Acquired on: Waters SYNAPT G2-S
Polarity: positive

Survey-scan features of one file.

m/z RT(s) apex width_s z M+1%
663.457 765 4.4e2 25 - -
621.359 765 4.4e2 22 - -
998.767 765 4.0e2 5 - -
810.754 766 1.2e3 25 - -
794.722 766 9.9e2 26 - -
782.722 766 9.3e2 41 1 62
820.739 766 9.0e2 31 - -
445.264 766 8.2e2 24 - -
830.676 766 7.7e2 22 - -
844.685 766 6.9e2 9 - -
970.744 766 6.6e2 19 1 90
826.624 766 6.5e2 21 - -
870.700 766 5.7e2 20 - -
818.676 766 5.5e2 11 - -
715.484 766 5.1e2 6 - -
896.718 766 4.8e2 29 - -
746.554 766 4.4e2 22 - -
790.643 767 5.0e2 18 - -
743.525 767 4.3e2 9 - -
898.773 768 7.1e2 49 - -
927.713 768 5.5e2 7 - -
682.505 768 5.4e2 9 1 58
1052.813 768 4.9e2 18 1 61
996.753 769 1.7e3 15 1 43
843.673 769 8.8e2 7 - -
738.565 769 4.4e2 9 - -
638.488 769 4.1e2 13 - -
997.756 770 9.1e2 18 1 26
523.472 770 7.0e2 25 1 40
817.675 770 6.4e2 9 - -
828.705 770 5.5e2 6 - -
920.714 770 5.1e2 9 - -
953.729 771 1.2e3 16 - -
926.710 771 9.8e2 17 - -
482.457 771 4.8e2 7 - -
556.441 771 4.6e2 15 - -
727.544 771 4.3e2 32 - -
1047.807 771 4.3e2 4 - -
504.440 771 4.2e2 5 - -
383.315 772 4.7e3 7 1 27
1075.834 772 4.5e3 4 1 60
1091.810 772 3.5e3 5 1 68
797.743 772 8.3e2 12 - -
283.262 772 4.7e2 9 - -
809.747 772 4.1e2 13 - -
702.536 772 4.1e2 14 - -
686.555 773 1.1e3 7 1 51
822.754 773 1.1e3 13 - -
538.360 773 9.1e2 11 - -
171.149 773 7.0e2 102 - -
776.537 773 6.3e2 31 1 57
748.553 773 4.8e2 17 - -
954.735 774 6.9e2 13 - -
719.522 774 6.7e2 16 - -
177.112 774 4.0e2 11 - -
848.771 776 1.1e3 21 - -
556.405 776 9.7e2 33 - -
801.691 776 9.0e2 18 1 46
816.655 776 7.5e2 28 - -
792.706 776 7.3e2 8 - -
733.529 776 7.2e2 13 1 65
761.602 776 7.0e2 18 1 59
834.755 776 6.8e2 29 - -
813.635 776 6.5e2 6 - -
770.568 776 5.9e2 20 - -
855.679 776 5.8e2 8 - -
787.678 776 5.3e2 37 1 66
522.384 776 5.1e2 9 - -
601.434 776 5.0e2 22 - -
769.707 776 5.0e2 23 - -
910.706 776 4.9e2 11 - -
853.725 776 4.8e2 21 - -
898.786 776 4.6e2 8 - -
837.771 776 4.5e2 9 - -
458.274 776 4.3e2 70 - -
442.301 776 4.2e2 8 - -
363.310 776 4.1e2 19 - -
365.135 776 4.0e2 17 - -
891.670 777 6.1e2 11 - -
775.620 777 5.4e2 34 1 75
745.542 777 5.2e2 17 1 55
884.698 777 4.9e2 10 - -
827.655 777 4.5e2 16 - -
898.767 777 4.3e2 7 - -
882.686 778 1.5e3 12 1 78
793.595 778 1.1e3 8 - -
926.718 778 7.7e2 9 1 81
831.684 778 7.5e2 10 - -
738.573 778 5.8e2 15 - -
839.651 778 5.3e2 7 - -
845.701 778 5.1e2 9 - -
929.635 778 4.8e2 11 1 66
884.755 778 4.7e2 21 - -
850.777 778 4.7e2 10 - -
677.477 778 4.5e2 28 - -
877.654 778 4.4e2 8 - -
649.484 778 4.0e2 14 - -
908.702 779 3.0e3 11 1 55
952.730 779 2.5e3 16 1 55
600.431 779 1.7e3 84 - -
